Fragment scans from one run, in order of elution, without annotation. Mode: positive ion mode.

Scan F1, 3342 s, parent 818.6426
- vs above 70% of base peak: 184.0145
- s 30-70%: 760.6970 / 759.6419
- m 10-30%: 677.5627 / 633.7708
- w below 10%: 800.7895 / 758.6304 / 720.6360 / 632.8282 / 552.4654

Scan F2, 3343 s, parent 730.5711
- vs above 70% of base peak: 183.9803
- m 10-30%: 632.5505 / 589.5594
- w below 10%: 631.5547 / 490.3530

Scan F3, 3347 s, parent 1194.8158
- vs above 70% of base peak: 841.3127 / 785.2801 / 729.2726
- s 30-70%: 897.3387 / 731.5063 / 675.4601 / 619.3621 / 563.3028
- m 10-30%: 953.5070 / 787.5762

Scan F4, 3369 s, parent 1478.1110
- vs above 70% of base peak: 760.7309 / 719.7656 / 718.7141
- s 30-70%: 761.7830 / 692.6545
- m 10-30%: 943.9274 / 775.7729 / 774.7504 / 744.7306 / 693.6753

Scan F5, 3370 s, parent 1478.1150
- vs above 70% of base peak: 760.7562 / 718.7479
- s 30-70%: 692.6774
- m 10-30%: 943.8939 / 901.7648 / 786.7264 / 774.6934 / 744.7807 / 734.7803 / 732.6751

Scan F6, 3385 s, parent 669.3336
- vs above 70% of base peak: 652.2534 / 295.2941
- s 30-70%: 340.0361
- m 10-30%: 277.3070
- w below 10%: 650.7286

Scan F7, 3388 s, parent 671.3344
- vs above 70% of base peak: 654.2312
- s 30-70%: 295.2717
- m 10-30%: 342.0678 / 340.0945 / 297.2818 / 296.2892
- w below 10%: 340.9765 / 279.2971 / 277.2952 / 267.3174

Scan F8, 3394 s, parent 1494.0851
- vs above 70% of base peak: 760.6244
- s 30-70%: 761.6488 / 734.6552 / 733.7985 / 732.6543
- m 10-30%: 762.7756 / 748.7755
- w below 10%: 1435.2068 / 944.8348 / 774.6946

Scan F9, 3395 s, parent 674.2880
- vs above 70% of base peak: 364.2282
- s 30-70%: 656.6355
- m 10-30%: 655.8190 / 311.2380
- w below 10%: 657.4789 / 390.2992 / 362.3058 / 336.3132 / 296.2538

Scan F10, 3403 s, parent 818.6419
- vs above 70% of base peak: 759.6052
- s 30-70%: 677.6426 / 633.6873 / 183.9926
- m 10-30%: 760.6385
- w below 10%: 800.7197 / 758.5410 / 635.7566 / 619.6816

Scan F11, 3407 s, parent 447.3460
- vs above 70% of base peak: 289.1478 / 141.0718
- s 30-70%: 307.2196
- m 10-30%: 99.0596
- w below 10%: 431.1026 / 149.0092

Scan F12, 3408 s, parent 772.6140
- vs above 70% of base peak: 184.0209
- s 30-70%: 729.6027
- m 10-30%: 631.6680 / 185.0080
- w below 10%: 712.6061 / 649.6578 / 186.0044

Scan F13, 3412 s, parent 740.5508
- vs above 70% of base peak: 681.5585 / 379.3197 / 378.3167
- s 30-70%: 380.2988
- m 10-30%: 722.6356 / 599.6032 / 363.2974 / 362.3109 / 361.2976
- w below 10%: 721.6510

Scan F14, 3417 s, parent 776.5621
- vs above 70% of base peak: 390.3370
- s 30-70%: 387.3534 / 184.0379
- m 10-30%: 758.6806 / 185.0385
- w below 10%: 635.7595 / 591.6850 / 418.3645 / 416.3578 / 364.2554

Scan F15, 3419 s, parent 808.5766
- vs above 70% of base peak: 625.5168 / 184.0735
- s 30-70%: 749.5092 / 146.9819
- m 10-30%: 808.5832 / 603.5350

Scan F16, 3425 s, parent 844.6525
- vs above 70% of base peak: 184.0731
- m 10-30%: 659.5952 / 310.0038
- w below 10%: 825.2878 / 800.8328 / 703.4102 / 526.6073 / 322.6713 / 146.9820 / 109.1010

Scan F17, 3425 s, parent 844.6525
- vs above 70% of base peak: 659.6685
- m 10-30%: 786.7013 / 785.6466
- w below 10%: 703.6310 / 645.6807 / 462.4206

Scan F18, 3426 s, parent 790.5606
- vs above 70% of base peak: 184.0734
- s 30-70%: 649.5171
- m 10-30%: 627.5349 / 186.0777 / 185.0769 / 164.0083
- w below 10%: 747.4933 / 731.4994 / 341.3053 / 120.9660

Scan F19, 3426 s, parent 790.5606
- vs above 70% of base peak: 605.6228
- m 10-30%: 747.5834 / 649.6130
- w below 10%: 731.5964 / 185.0287 / 184.0071

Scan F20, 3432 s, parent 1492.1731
- vs above 70% of base peak: 774.6868 / 718.6665
- m 10-30%: 788.7286 / 732.6738
- w below 10%: 1433.2349 / 957.7382 / 901.7498 / 746.7410 / 745.6979 / 744.7800

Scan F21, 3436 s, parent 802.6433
- vs above 70% of base peak: 183.9925
- m 10-30%: 603.6686 / 416.3981 / 390.2688 / 184.9645
- w below 10%: 784.7067 / 744.7030 / 743.6090 / 617.7784 / 442.4222

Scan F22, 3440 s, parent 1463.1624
- vs above 70% of base peak: 744.6812 / 720.6672
- s 30-70%: 745.6732
- m 10-30%: 927.6797 / 758.7050 / 746.6663 / 734.7077 / 719.6710 / 718.6455
- w below 10%: 1405.1697

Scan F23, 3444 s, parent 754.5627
- vs above 70% of base peak: 365.2748 / 364.2621
- s 30-70%: 736.6241 / 391.3237 / 390.3284 / 366.2791
- m 10-30%: 735.6533 / 613.6460 / 389.3174
- w below 10%: 711.5656

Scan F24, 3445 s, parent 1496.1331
- vs above 70% of base peak: 184.0734
- m 10-30%: 185.0768
- w below 10%: 1424.3617 / 1184.2578 / 803.9156 / 760.2390 / 463.7017 / 406.3406 / 386.8950 / 257.1425

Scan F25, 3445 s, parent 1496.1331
- vs above 70% of base peak: 776.6561 / 775.6801 / 722.6709 / 721.6793
- s 30-70%: 777.6691 / 774.8138 / 720.7364
- m 10-30%: 1136.9956 / 789.7087 / 723.7529

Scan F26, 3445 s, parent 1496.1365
- vs above 70% of base peak: 184.0736
- m 10-30%: 185.0764 / 124.9997
- w below 10%: 1055.5540 / 907.4929 / 871.4754 / 615.9936 / 578.4665 / 259.2910 / 225.2804

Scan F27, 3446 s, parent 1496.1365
- vs above 70% of base peak: 775.6652 / 721.6709 / 720.6653
- s 30-70%: 776.6792 / 774.6585 / 722.7539
- m 10-30%: 1437.1998 / 958.7937 / 789.7888
- w below 10%: 735.7330

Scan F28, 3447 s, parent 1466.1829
- vs above 70% of base peak: 721.6418 / 720.6738
- s 30-70%: 746.6497 / 745.6697 / 744.6651
- m 10-30%: 759.6824 / 735.7267 / 734.6773 / 722.6045
- w below 10%: 758.7252

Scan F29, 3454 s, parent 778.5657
- vs above 70% of base peak: 393.3517 / 392.3575
- s 30-70%: 760.6749 / 394.3466 / 390.3344 / 386.3367
- m 10-30%: 759.6674 / 389.3941 / 387.4175 / 385.3415

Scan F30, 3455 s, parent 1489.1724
- vs above 70% of base peak: 744.7134
- s 30-70%: 745.7118
- m 10-30%: 758.7068
- w below 10%: 1430.2493 / 928.8425 / 927.7404 / 759.7150

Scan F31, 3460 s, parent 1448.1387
- vs above 70% of base peak: 746.7830
- m 10-30%: 745.7312 / 744.6829 / 605.7809 / 604.6581 / 603.6957
- w below 10%: 967.9022 / 770.7208 / 702.8931 / 629.7164

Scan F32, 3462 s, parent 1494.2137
- vs above 70% of base peak: 747.6790 / 746.6667
- m 10-30%: 761.6982 / 760.7025 / 748.6752
- w below 10%: 1434.2440 / 930.8209 / 929.7626 / 762.6858

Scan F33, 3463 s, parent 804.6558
- vs above 70% of base peak: 605.6696
- s 30-70%: 746.7666
- m 10-30%: 420.4136 / 419.4083 / 418.4155
- w below 10%: 786.7811 / 635.7197 / 619.7534 / 387.3755 / 386.3386

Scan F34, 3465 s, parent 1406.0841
- vs above 70% of base peak: 703.6526 / 702.6281
- s 30-70%: 704.6824 / 364.2618
- m 10-30%: 927.0717 / 925.8818 / 562.6328 / 561.6082 / 365.2572 / 339.4020

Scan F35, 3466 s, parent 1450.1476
- vs above 70% of base peak: 748.6455 / 747.6737 / 746.8196
- m 10-30%: 718.5734 / 702.5497
- w below 10%: 970.0259 / 745.7047 / 704.7231 / 605.5784 / 364.1606

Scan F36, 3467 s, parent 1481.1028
- vs above 70% of base peak: 761.6621 / 760.5973 / 747.7598 / 746.6358 / 734.7831 / 721.6389 / 720.6973
- s 30-70%: 735.7151 / 733.8999
- m 10-30%: 748.7975

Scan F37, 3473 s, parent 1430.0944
- vs above 70% of base peak: 728.6061
- s 30-70%: 950.8977 / 702.6002 / 390.3125
- m 10-30%: 587.6104 / 561.5500 / 364.2496 / 339.2885
- w below 10%: 726.7604 / 710.7077

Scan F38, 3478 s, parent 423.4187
- vs above 70% of base peak: 369.4265
- m 10-30%: 349.3711
- w below 10%: 351.3787 / 331.3692

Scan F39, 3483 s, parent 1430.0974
- vs above 70% of base peak: 729.7053 / 728.6638
- s 30-70%: 952.9766 / 730.7094 / 704.6862 / 703.7234 / 702.6748 / 563.6577 / 391.3969 / 390.3130

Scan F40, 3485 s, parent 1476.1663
- vs above 70% of base peak: 744.8103
- s 30-70%: 758.8773 / 732.7115
- m 10-30%: 770.8970 / 748.7367 / 746.6840 / 730.8554
- w below 10%: 747.7664 / 731.9681 / 704.8661

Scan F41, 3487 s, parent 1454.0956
- vs above 70% of base peak: 752.6250
- s 30-70%: 702.6147
- m 10-30%: 974.8735 / 952.9126 / 392.3551 / 364.2775
- w below 10%: 611.6776 / 561.6318 / 361.2911 / 339.3294

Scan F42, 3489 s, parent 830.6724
- vs above 70% of base peak: 771.6403 / 631.6940
- s 30-70%: 689.6731 / 645.6823
- m 10-30%: 812.7280 / 787.5422 / 772.7283 / 605.6254 / 445.3885 / 225.9684

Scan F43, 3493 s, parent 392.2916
- vs above 70% of base peak: 392.2927
- s 30-70%: 294.3159
- w below 10%: 295.3192

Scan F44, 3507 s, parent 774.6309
- vs above 70% of base peak: 184.0189
- s 30-70%: 731.5881
- m 10-30%: 185.0138
- w below 10%: 651.6013 / 633.6061 / 414.3046 / 185.9966

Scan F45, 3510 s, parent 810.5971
- vs above 70% of base peak: 627.5321 / 146.9818
- s 30-70%: 605.5508 / 184.0734
- m 10-30%: 810.5984 / 751.5245
- w below 10%: 467.2539

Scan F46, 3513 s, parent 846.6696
- vs above 70% of base peak: 788.6921
- s 30-70%: 787.6295
- m 10-30%: 786.7853 / 661.7687 / 183.9505
- w below 10%: 309.3711

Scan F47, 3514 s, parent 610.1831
- vs above 70% of base peak: 355.0701
- s 30-70%: 221.0844
- m 10-30%: 415.0368 / 400.9846 / 299.0618 / 285.0097 / 281.0512 / 266.9991 / 149.0448
- w below 10%: 239.0950

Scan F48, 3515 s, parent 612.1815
- vs above 70% of base peak: 357.0677
- s 30-70%: 356.0706 / 355.0702 / 221.0844
- m 10-30%: 402.9824 / 287.0070 / 285.0097 / 281.0512 / 223.0809 / 149.0449

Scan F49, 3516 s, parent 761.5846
- vs above 70% of base peak: 183.9939
- m 10-30%: 294.2877
- w below 10%: 295.2609 / 184.9363

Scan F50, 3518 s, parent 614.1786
- vs above 70% of base peak: 357.0674
- s 30-70%: 359.0651 / 358.0676
- m 10-30%: 356.0703 / 355.0699 / 287.0066 / 283.0486 / 223.0807 / 221.0844 / 149.0448

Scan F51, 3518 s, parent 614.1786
- vs above 70% of base peak: 357.0760
- s 30-70%: 359.0678 / 358.0744
- m 10-30%: 581.1450 / 356.1022 / 355.0968
- w below 10%: 597.0579 / 373.1918 / 283.0178 / 223.0571

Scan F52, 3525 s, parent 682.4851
- vs above 70% of base peak: 665.6726
- s 30-70%: 664.9337 / 584.7502
- m 10-30%: 646.8352 / 536.6998
- w below 10%: 632.9587 / 625.5146 / 562.4503 / 493.5893 / 472.2143

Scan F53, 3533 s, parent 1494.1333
- vs above 70% of base peak: 747.6427 / 746.6620
- s 30-70%: 748.6639 / 607.6840 / 606.6754 / 605.6425
- m 10-30%: 788.7097 / 760.7285 / 734.8553 / 706.7542

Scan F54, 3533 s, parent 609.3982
- vs above 70% of base peak: 497.2723
- s 30-70%: 553.3355 / 496.2699 / 355.0699
- m 10-30%: 609.3977 / 552.3322 / 281.0514 / 221.0841
- w below 10%: 441.2086 / 285.0101

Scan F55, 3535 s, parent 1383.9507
- vs above 70% of base peak: 815.8545
- s 30-70%: 1099.5201 / 1036.1089 / 814.9655 / 789.5881 / 788.7527 / 684.2815
- m 10-30%: 1323.2607 / 1267.2799 / 1084.2780

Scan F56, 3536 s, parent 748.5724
- vs above 70% of base peak: 607.6262
- m 10-30%: 606.7168 / 184.0082
- w below 10%: 605.6385 / 185.0039

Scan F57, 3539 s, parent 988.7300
- vs above 70% of base peak: 970.8909 / 646.7750
- s 30-70%: 978.8250
- m 10-30%: 956.4500 / 935.2483 / 836.7465 / 826.7467 / 825.6096 / 790.7197 / 565.5116

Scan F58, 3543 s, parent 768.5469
- vs above 70% of base peak: 627.5326 / 605.5511 / 164.0085
- s 30-70%: 184.0736 / 120.9662
- m 10-30%: 725.5097 / 709.5157 / 563.5403 / 146.9819
- w below 10%: 441.2380

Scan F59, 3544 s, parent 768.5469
- vs above 70% of base peak: 725.6351
- s 30-70%: 709.6713 / 627.6765
- w below 10%: 708.7757 / 645.7142 / 605.7105 / 588.7792 / 407.4116 / 406.3851 / 184.0592

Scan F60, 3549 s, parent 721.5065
- vs above 70% of base peak: 184.0550
- m 10-30%: 580.6429 / 184.9704
- w below 10%: 597.7306

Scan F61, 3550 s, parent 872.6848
- vs above 70% of base peak: 309.2787 / 184.0733
- m 10-30%: 790.5371
- w below 10%: 862.5886 / 771.5202 / 689.6058 / 343.6915 / 310.0089 / 222.0145 / 167.0096

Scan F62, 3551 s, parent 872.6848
- vs above 70% of base peak: 814.8151
- s 30-70%: 813.7100 / 687.7363 / 309.2100
- m 10-30%: 854.6965 / 812.7054 / 790.7411 / 771.5892 / 731.6981
- w below 10%: 686.8250

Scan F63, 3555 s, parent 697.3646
- vs above 70% of base peak: 323.3248
- s 30-70%: 680.3112
- m 10-30%: 340.0430 / 305.3382
- w below 10%: 678.7963

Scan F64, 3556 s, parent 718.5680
- vs above 70% of base peak: 379.2791 / 378.3043 / 183.9712
- s 30-70%: 700.6201 / 577.5806 / 393.3166 / 380.2615
- m 10-30%: 392.2974 / 340.2709 / 339.2829

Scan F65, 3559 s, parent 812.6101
- vs above 70% of base peak: 752.7212
- s 30-70%: 753.5956
- m 10-30%: 752.0481 / 628.7133
- w below 10%: 629.7090 / 627.6993 / 184.0414

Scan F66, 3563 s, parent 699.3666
- vs above 70% of base peak: 682.4687 / 323.3587
- s 30-70%: 681.5522 / 324.3732
- m 10-30%: 342.0951 / 340.1264
- w below 10%: 341.1104

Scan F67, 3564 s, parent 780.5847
- vs above 70% of base peak: 639.6619 / 393.3509
- s 30-70%: 392.3465
- m 10-30%: 762.6666 / 721.5958 / 418.3630 / 394.3320 / 390.3293 / 389.3508 / 388.3458

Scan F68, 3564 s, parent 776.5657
- vs above 70% of base peak: 184.0735
- m 10-30%: 164.0084 / 120.9661
- w below 10%: 733.5145 / 635.5377 / 465.2379 / 385.2743 / 307.2996 / 185.0770 / 124.9998

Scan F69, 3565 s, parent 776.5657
- vs above 70% of base peak: 733.6328
- m 10-30%: 635.6570 / 392.3410 / 183.9960
- w below 10%: 732.8012 / 653.6434 / 591.6375 / 483.2710 / 414.3464 / 385.3086

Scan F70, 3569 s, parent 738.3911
- vs above 70% of base peak: 695.6445
- m 10-30%: 378.3952 / 295.3297 / 294.3309
- w below 10%: 720.7611 / 615.7035 / 613.7189 / 597.7153 / 400.4128 / 267.2930

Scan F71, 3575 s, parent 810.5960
- vs above 70% of base peak: 627.5319 / 146.9818
- s 30-70%: 605.5507 / 184.0734
- m 10-30%: 810.5992 / 751.5242
- w below 10%: 467.2534

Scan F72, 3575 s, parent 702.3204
- vs above 70% of base peak: 364.2965
- m 10-30%: 684.6418 / 339.3296
- w below 10%: 392.3582 / 390.3957

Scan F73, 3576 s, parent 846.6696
- vs above 70% of base peak: 661.7354
- s 30-70%: 787.6541 / 705.6957
- m 10-30%: 803.6671 / 788.7260 / 183.9826
- w below 10%: 786.6752 / 748.6451 / 663.6149 / 660.8490

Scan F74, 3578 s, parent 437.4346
- vs above 70% of base peak: 383.4727
- w below 10%: 365.4352

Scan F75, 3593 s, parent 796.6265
- vs above 70% of base peak: 655.6627
- s 30-70%: 184.0108
- m 10-30%: 737.6320 / 736.6598
- w below 10%: 654.8533

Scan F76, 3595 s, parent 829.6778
- vs above 70% of base peak: 183.9783
- s 30-70%: 811.7723
- m 10-30%: 786.6727 / 667.8467 / 630.7378
- w below 10%: 770.7286 / 644.7154

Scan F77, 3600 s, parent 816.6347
- vs above 70% of base peak: 183.9702
- s 30-70%: 631.6946
- m 10-30%: 757.6277 / 184.9779
- w below 10%: 773.6721 / 693.6138 / 186.0004

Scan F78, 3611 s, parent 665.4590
- vs above 70% of base peak: 609.3975 / 553.3348
- s 30-70%: 665.4551 / 552.3323 / 311.2944
- m 10-30%: 608.3944 / 309.2786
- w below 10%: 497.2694 / 312.2980 / 310.2824

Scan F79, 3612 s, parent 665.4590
- vs above 70% of base peak: 609.4450
- s 30-70%: 608.5403
- m 10-30%: 553.3827
- w below 10%: 610.0744 / 607.6056 / 552.4163

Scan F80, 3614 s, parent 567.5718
- vs above 70% of base peak: 548.6897 / 311.3763 / 283.3547
- m 10-30%: 549.6868
- w below 10%: 312.3640

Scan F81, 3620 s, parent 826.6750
- vs above 70% of base peak: 184.0733
- m 10-30%: 185.0768
- w below 10%: 643.5813 / 222.0142 / 186.0777 / 164.0081 / 124.9997 / 120.9659

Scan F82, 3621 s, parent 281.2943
- vs above 70% of base peak: 265.3035
- s 30-70%: 263.2971 / 247.2088
- m 10-30%: 264.2331 / 226.2061 / 142.1463
- w below 10%: 198.1597 / 184.1556 / 177.2000 / 123.1124

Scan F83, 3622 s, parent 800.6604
- vs above 70% of base peak: 184.0356
- m 10-30%: 659.7317 / 185.0830
- w below 10%: 782.8166 / 757.7322

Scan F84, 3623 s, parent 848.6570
- vs above 70% of base peak: 848.6589
- m 10-30%: 184.0735

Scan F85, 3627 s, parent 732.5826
- vs above 70% of base peak: 393.3339 / 365.3056 / 364.3201
- s 30-70%: 714.6750 / 394.3250 / 392.3516 / 368.3555 / 366.3063
- m 10-30%: 369.3744 / 184.0376

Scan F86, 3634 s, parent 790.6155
- vs above 70% of base peak: 605.6210
- s 30-70%: 184.0397
- m 10-30%: 185.0231
- w below 10%: 185.9911

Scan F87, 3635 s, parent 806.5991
- vs above 70% of base peak: 421.3817 / 420.3898
- s 30-70%: 788.7274 / 422.3674 / 418.3975 / 392.3400
- m 10-30%: 415.3756 / 389.3546 / 386.3295 / 385.3293

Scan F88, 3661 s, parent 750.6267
- vs above 70% of base peak: 184.0160
- m 10-30%: 626.6751 / 184.9888
- w below 10%: 185.9929

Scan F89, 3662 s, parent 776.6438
- vs above 70% of base peak: 184.0406
- s 30-70%: 652.7470
- m 10-30%: 185.0143
- w below 10%: 186.0192

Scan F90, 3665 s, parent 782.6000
- vs above 70% of base peak: 184.0734 / 146.9818
- s 30-70%: 599.4991 / 577.5142
- m 10-30%: 723.5113 / 362.2775 / 361.2743 / 264.2686
- w below 10%: 323.3510 / 322.3466

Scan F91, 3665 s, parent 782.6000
- vs above 70% of base peak: 421.4286 / 420.4528
- s 30-70%: 723.5970 / 641.7279 / 422.4207
- m 10-30%: 764.7408 / 763.7694 / 390.3682 / 362.3519 / 361.3483

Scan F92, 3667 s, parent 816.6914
- vs above 70% of base peak: 183.9941
- s 30-70%: 798.7940 / 185.0037
- m 10-30%: 631.7674 / 185.9902
- w below 10%: 798.0119 / 773.6976 / 757.6389 / 186.9787

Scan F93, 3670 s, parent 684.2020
- vs above 70% of base peak: 359.0289 / 341.0180
- s 30-70%: 429.0889 / 355.0705 / 221.0846
- m 10-30%: 400.9851 / 285.0100 / 281.0515 / 225.0433 / 149.0450

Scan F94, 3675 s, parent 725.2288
- vs above 70% of base peak: 364.2990
- s 30-70%: 365.3724 / 361.4019
- m 10-30%: 707.6810 / 706.7300 / 682.6321 / 681.6379 / 666.6434 / 627.7254 / 600.7152

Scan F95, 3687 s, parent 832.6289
- vs above 70% of base peak: 446.3767
- m 10-30%: 814.6948 / 387.3115
- w below 10%: 691.6890 / 472.4073

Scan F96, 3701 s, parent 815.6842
- vs above 70% of base peak: 183.9760
- m 10-30%: 797.8173 / 184.9642
- w below 10%: 717.6152 / 630.6587 / 186.0830

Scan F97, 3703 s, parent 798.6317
- vs above 70% of base peak: 738.7031
- s 30-70%: 739.6481 / 617.7432
- m 10-30%: 737.8601 / 635.7326 / 618.7292 / 184.0297
- w below 10%: 636.7568 / 619.7564 / 616.7483

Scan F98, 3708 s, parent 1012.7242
- vs above 70% of base peak: 850.8521
- m 10-30%: 851.9290

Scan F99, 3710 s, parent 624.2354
- vs above 70% of base peak: 221.0845
- s 30-70%: 295.1031 / 281.0512 / 239.0951 / 225.0431 / 149.0449
- m 10-30%: 369.1221 / 299.0619 / 207.0324 / 147.0657

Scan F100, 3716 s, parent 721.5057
- vs above 70% of base peak: 183.9436
- m 10-30%: 580.7118
- w below 10%: 703.7061 / 663.7312 / 580.0550 / 381.3878 / 184.9806

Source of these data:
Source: Homo sapiens
Acquired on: LTQ Orbitrap Velos
Study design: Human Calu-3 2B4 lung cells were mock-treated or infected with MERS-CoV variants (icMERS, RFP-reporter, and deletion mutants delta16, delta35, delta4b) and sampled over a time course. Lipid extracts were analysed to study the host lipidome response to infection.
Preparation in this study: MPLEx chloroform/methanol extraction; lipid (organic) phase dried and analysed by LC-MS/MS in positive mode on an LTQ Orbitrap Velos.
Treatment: MERS-CoV delta35 mutant infection
Time: 12 hours
Method: lipidomics, positive mode
Material: Calu-3 2B4 cells
Data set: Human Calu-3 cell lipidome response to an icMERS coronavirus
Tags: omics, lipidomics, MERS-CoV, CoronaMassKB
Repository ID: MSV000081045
